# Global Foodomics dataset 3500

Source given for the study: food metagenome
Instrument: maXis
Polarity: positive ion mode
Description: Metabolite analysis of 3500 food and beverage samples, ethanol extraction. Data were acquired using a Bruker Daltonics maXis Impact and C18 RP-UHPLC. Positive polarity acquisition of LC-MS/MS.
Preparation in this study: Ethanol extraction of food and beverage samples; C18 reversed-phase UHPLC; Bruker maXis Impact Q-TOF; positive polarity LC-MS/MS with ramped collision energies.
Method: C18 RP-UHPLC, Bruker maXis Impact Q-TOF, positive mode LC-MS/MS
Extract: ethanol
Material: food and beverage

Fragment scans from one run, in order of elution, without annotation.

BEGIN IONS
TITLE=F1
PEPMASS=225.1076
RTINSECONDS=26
122.0358 17
135.0396 5
137.0593 100
138.0628 11
153.0503 16
178.0704 6
END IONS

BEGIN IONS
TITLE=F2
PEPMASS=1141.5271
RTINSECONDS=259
408.1931 7
485.0958 5
801.4214 4
1141.5295 100
END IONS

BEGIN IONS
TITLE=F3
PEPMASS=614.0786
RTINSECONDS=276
167.9938 37
269.0458 10
299.0550 30
325.9939 7
327.0495 13
328.0512 10
365.0612 7
452.0253 27
464.0239 11
465.0266 8
476.0253 21
494.0373 100
495.0362 40
496.0318 18
518.0366 25
524.0516 8
560.0522 13
578.0565 10
END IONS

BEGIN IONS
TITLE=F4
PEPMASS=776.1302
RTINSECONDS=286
129.0542 7
167.9924 16
301.0329 11
468.0195 100
469.0235 24
470.0201 11
END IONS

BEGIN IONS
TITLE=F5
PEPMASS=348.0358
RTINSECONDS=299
135.0434 8
136.0199 7
164.0444 11
165.9789 23
166.9833 23
167.0143 7
167.9928 100
169.9900 7
176.0154 8
255.0327 25
256.0400 10
288.0125 97
289.0163 16
290.0027 8
297.0426 6
302.0270 15
330.0250 17
348.0359 16
END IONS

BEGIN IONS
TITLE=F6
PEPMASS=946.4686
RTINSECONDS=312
145.0525 10
147.0630 4
163.0594 10
325.1076 4
765.4053 8
767.4216 35
768.4219 9
946.4717 100
END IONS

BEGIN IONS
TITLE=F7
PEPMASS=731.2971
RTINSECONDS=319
121.0997 8
145.0257 10
177.0539 100
178.0593 8
219.0196 6
279.0388 9
305.1017 14
489.2530 31
490.2562 7
491.2612 6
523.1138 27
560.2368 41
560.7385 31
561.2457 17
583.1371 7
601.1439 10
635.3142 12
731.2951 12
END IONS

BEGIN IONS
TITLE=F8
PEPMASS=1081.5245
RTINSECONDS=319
177.0544 100
178.0588 10
287.0891 6
305.1017 31
306.1048 7
323.1122 12
485.1658 12
END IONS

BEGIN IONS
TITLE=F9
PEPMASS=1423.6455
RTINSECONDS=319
177.0543 100
178.0580 11
287.0912 11
305.1017 41
306.1041 7
323.1131 42
324.1163 7
485.1667 49
486.1690 10
631.2249 8
END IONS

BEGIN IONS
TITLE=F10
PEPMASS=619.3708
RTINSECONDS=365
316.1882 89
317.1904 17
326.1728 50
327.1762 8
328.1877 100
329.1911 17
331.9527 9
351.9613 10
353.9546 6
393.9689 19
413.9746 12
415.9681 11
455.9876 20
475.9931 21
477.9893 33
540.0058 95
541.0077 10
558.0163 34
END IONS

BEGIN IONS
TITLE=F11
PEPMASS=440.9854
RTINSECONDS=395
166.9866 5
167.9932 62
188.0156 4
218.0106 9
242.0260 5
246.0034 65
247.0059 11
248.0021 5
272.9908 34
273.9982 100
275.0045 45
276.0038 13
305.9713 90
306.9729 15
307.9640 10
440.9855 44
END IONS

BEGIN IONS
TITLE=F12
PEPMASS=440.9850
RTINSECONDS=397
136.0210 8
149.0584 6
167.9935 43
169.9872 6
180.0097 8
218.0091 13
242.0280 6
246.0040 49
247.0069 10
272.9898 39
273.1106 14
273.9984 100
275.0060 63
275.9979 10
305.9720 93
306.9724 27
307.9660 16
440.9859 38
END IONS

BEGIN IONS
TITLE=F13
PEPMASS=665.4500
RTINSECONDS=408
341.2084 12
344.2197 100
345.2228 25
END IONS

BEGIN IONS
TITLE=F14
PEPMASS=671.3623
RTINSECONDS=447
287.1088 19
288.1146 3
407.2398 58
408.2429 13
425.2462 5
671.3629 100
END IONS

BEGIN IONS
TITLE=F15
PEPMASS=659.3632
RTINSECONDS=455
287.1147 13
288.1161 7
395.2412 61
396.2447 12
409.2559 7
413.2531 7
659.3627 100
END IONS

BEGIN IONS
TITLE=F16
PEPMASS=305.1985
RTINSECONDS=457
136.0514 56
137.0580 6
211.0754 10
213.0552 6
228.0775 7
241.0866 4
259.0957 14
271.0962 100
272.0992 17
273.1108 5
END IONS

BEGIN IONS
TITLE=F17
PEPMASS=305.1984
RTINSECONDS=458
136.0514 66
137.0580 5
211.0752 9
213.0537 6
228.0769 10
253.0837 4
259.0972 15
271.0960 100
272.0987 17
273.1097 6
END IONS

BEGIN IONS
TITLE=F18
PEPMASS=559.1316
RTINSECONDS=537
137.0597 3
223.0626 8
224.0643 5
225.0600 7
227.0405 4
285.0113 4
286.0089 2
287.0041 4
299.0628 5
300.0588 3
301.0584 8
301.2075 3
355.0690 2
356.0687 5
357.0696 10
358.0649 3
359.0630 2
559.1307 100
END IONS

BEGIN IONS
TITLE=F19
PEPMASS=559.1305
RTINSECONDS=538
223.0626 11
224.0611 2
225.0619 6
226.0541 3
227.0431 5
281.0539 3
283.0469 2
285.0083 2
287.0097 7
288.0103 2
299.0603 6
300.0602 5
301.0605 5
355.0652 3
356.0688 3
357.0705 9
358.0664 3
559.1322 100
END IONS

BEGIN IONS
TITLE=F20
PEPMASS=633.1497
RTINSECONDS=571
223.0632 6
224.0627 4
225.0439 3
226.0457 3
285.0121 3
286.0110 4
287.0078 4
299.0613 5
300.0644 6
301.0600 5
355.0725 10
356.0700 8
357.0680 16
358.0684 3
359.0331 2
361.0232 4
373.0975 4
633.1490 100
END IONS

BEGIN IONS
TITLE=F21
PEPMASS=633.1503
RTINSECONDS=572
223.0631 10
224.0648 3
225.0407 5
225.0627 4
285.0106 6
286.0114 3
287.0057 8
299.0619 8
300.0629 5
301.0600 6
355.0700 11
356.0727 7
357.0683 19
358.0699 4
360.0266 3
361.0261 3
373.0966 3
633.1522 100
END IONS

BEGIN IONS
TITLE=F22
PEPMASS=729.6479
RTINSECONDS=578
280.2633 6
376.3186 100
377.3220 27
552.4982 11
570.5062 5
END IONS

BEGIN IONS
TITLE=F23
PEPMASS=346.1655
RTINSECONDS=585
81.0700 8
95.0850 6
109.1014 14
123.1163 17
136.0201 4
137.1319 6
166.9845 7
167.9933 100
168.9946 9
169.9890 8
208.0241 24
234.0404 9
346.1645 19
END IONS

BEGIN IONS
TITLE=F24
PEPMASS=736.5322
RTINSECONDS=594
184.0740 1
482.3084 1
554.5043 1
736.5334 100
END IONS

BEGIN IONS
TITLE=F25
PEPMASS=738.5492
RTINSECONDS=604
184.0729 2
567.4370 2
568.4398 1
569.4421 1
735.5257 1
736.5374 3
738.5501 100
END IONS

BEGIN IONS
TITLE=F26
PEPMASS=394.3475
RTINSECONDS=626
134.0962 13
156.1731 12
184.0716 4
264.2667 3
322.2517 8
323.2613 3
355.2536 2
394.3467 100
END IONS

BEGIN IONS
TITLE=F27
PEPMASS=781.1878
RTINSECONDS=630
184.0734 3
223.0645 8
225.0441 4
285.0093 5
287.0071 4
299.0613 11
300.0618 7
301.0602 6
355.0690 14
356.0687 12
357.0682 14
358.0638 3
359.0288 8
360.0296 4
361.0252 6
371.1035 4
373.0976 5
781.1882 100
END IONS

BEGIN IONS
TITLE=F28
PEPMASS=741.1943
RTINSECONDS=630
149.0444 26
167.0556 43
225.0417 18
239.0949 29
262.2526 25
281.0518 16
285.0096 11
299.0621 100
300.0631 27
301.0609 17
341.0180 11
344.9751 20
355.0710 22
359.0287 67
360.0291 22
415.0348 23
416.0398 11
429.0865 11
END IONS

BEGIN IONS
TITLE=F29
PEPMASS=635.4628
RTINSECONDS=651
633.4509 9
635.4645 100
END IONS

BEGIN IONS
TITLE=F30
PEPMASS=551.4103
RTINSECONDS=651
217.1225 48
268.2630 22
548.4288 29
551.4094 100
END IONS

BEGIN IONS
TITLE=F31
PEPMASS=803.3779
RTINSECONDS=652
184.0719 21
635.4657 100
636.4700 43
637.4784 9
801.5499 6
END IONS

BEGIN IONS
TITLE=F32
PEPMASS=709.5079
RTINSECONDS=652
282.2795 9
375.2592 5
551.3291 11
607.3963 6
664.4488 6
694.6674 6
706.4764 7
709.5049 100
END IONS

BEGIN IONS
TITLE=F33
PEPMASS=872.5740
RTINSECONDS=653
200.1190 3
475.2900 3
635.4698 6
636.4683 3
872.5775 100
END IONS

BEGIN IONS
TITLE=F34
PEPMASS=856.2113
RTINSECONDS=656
223.0624 9
285.0081 6
299.0642 17
300.0619 9
301.0598 10
355.0689 24
356.0700 18
357.0675 28
358.0674 12
359.0288 9
360.0302 6
361.0266 12
371.0992 6
372.1005 9
373.0971 10
374.0968 6
431.0826 7
856.2046 100
END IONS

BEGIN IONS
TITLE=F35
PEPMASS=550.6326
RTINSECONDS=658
137.0585 4
550.6274 100
END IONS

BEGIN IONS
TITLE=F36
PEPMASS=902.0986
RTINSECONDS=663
417.2429 3
533.3314 3
591.3752 3
601.5216 4
649.4038 3
707.4450 3
765.5206 3
902.0993 100
END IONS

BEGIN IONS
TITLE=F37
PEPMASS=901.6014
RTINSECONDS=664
707.4586 3
765.5002 3
823.5483 3
899.6387 4
901.5982 100
END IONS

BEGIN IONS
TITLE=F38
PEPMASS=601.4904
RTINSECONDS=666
115.0847 2
373.2820 42
374.2877 9
375.2835 2
599.4211 2
601.4910 100
END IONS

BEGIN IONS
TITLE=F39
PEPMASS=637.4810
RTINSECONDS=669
634.4670 6
637.4787 100
END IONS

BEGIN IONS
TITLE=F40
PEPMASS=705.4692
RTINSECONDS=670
289.2177 11
607.3989 5
637.4803 100
638.4828 48
639.4831 13
643.4963 6
663.4540 6
703.5438 5
END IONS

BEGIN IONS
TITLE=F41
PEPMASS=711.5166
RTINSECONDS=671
607.3978 3
663.4576 2
665.4783 4
666.4728 1
667.4778 1
711.5153 100
END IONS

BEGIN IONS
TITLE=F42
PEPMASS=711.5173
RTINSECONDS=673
329.2098 10
330.2106 3
337.2775 2
375.2547 11
431.2757 5
495.2729 3
551.3212 2
552.3340 2
607.3940 4
608.4020 3
664.4594 4
665.4752 3
708.4843 2
711.5178 100
END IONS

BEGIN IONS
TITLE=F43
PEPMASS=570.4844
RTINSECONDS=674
290.2521 5
570.4865 100
END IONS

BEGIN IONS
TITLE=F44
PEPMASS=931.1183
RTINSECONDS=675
87.0435 3
99.0809 4
533.3341 5
591.3718 3
649.4134 4
931.1196 100
END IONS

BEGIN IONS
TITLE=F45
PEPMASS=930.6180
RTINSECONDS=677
417.2413 7
591.3725 6
930.6151 100
END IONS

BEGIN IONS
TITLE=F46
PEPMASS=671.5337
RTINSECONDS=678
443.3250 20
444.3245 10
669.3885 2
669.4297 4
669.9319 3
671.5327 100
END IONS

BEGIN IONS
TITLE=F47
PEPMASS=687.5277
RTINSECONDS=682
459.3195 33
460.3194 6
685.4362 13
685.4957 2
687.5280 100
END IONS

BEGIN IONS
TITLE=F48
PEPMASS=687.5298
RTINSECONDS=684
459.3188 36
460.3221 9
685.4337 23
685.5456 3
687.5255 100
END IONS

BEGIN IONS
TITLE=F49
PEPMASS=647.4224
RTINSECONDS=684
80.9467 17
481.3032 10
587.4602 8
632.4204 12
645.5116 10
647.4191 100
END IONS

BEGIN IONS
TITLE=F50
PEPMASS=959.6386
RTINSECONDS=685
200.1214 5
206.1387 3
351.6744 2
533.3335 3
591.3710 3
823.5364 4
881.5672 3
903.7399 5
904.7463 4
905.7457 3
955.6308 9
956.6381 9
957.6622 6
959.6396 100
END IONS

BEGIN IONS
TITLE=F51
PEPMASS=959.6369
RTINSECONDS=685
200.1161 3
203.1289 3
591.3749 3
649.4086 4
650.4099 4
707.4549 6
765.5015 4
823.5291 4
903.7130 4
904.7406 4
955.6287 6
956.6341 8
957.1634 3
957.6725 4
959.6367 100
END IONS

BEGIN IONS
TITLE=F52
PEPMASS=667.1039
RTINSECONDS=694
311.2940 8
317.2382 6
423.2697 7
651.4491 9
651.7668 9
664.4742 8
667.1031 100
END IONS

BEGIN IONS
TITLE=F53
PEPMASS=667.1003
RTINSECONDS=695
87.0471 6
317.2479 10
651.4370 9
651.7676 7
665.4540 6
665.5197 7
667.1019 100
END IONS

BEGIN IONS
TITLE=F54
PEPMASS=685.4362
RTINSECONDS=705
685.4362 100
END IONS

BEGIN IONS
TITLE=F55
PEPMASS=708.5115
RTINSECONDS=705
439.2029 11
440.2096 5
495.2663 60
496.2699 23
497.2763 4
551.3291 86
552.3333 34
553.3318 6
607.3910 100
608.3953 42
609.3950 10
663.4528 81
664.4584 43
665.4586 9
END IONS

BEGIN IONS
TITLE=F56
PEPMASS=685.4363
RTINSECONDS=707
685.4362 100
END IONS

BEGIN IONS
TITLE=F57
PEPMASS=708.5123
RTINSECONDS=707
439.2017 10
495.2660 70
496.2715 24
551.3284 100
552.3309 39
553.3336 8
607.3920 97
608.3943 41
609.3973 10
663.4543 87
664.4575 40
665.4647 8
END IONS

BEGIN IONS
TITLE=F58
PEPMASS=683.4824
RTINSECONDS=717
90.9768 6
615.4956 100
616.4989 45
617.4966 7
END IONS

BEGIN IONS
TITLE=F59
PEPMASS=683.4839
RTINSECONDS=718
90.9754 4
615.4954 100
616.4997 47
617.5034 8
END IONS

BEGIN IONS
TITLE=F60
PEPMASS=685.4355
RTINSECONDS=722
615.4918 58
616.4974 21
617.5042 4
683.4439 5
685.4357 100
END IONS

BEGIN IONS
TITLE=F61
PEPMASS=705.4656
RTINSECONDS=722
417.2502 6
481.3194 4
495.2742 9
496.2755 4
510.3218 4
533.3279 4
551.3312 14
552.3346 4
607.3945 12
641.5120 34
642.5085 5
649.4164 4
663.4481 10
690.1328 4
690.7924 7
691.1386 3
703.5378 5
705.4630 100
END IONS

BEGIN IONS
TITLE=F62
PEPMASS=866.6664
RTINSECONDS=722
615.4885 2
866.6678 100
END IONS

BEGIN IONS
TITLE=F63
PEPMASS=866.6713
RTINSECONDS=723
866.6705 100
END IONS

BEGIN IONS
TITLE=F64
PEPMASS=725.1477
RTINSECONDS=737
481.3040 7
533.3304 4
685.4324 58
686.4411 22
709.8187 7
710.1500 6
725.1475 100
END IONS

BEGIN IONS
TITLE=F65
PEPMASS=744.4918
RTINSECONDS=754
728.8244 5
729.1664 7
744.4888 100
END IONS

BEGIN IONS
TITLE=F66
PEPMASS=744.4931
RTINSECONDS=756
729.1607 8
744.4914 100
END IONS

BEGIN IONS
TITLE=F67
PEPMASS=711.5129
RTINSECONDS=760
495.2685 6
551.3288 6
643.5281 100
644.5290 38
645.5296 12
END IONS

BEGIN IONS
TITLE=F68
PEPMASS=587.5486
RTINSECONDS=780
585.5333 3
587.5467 100
END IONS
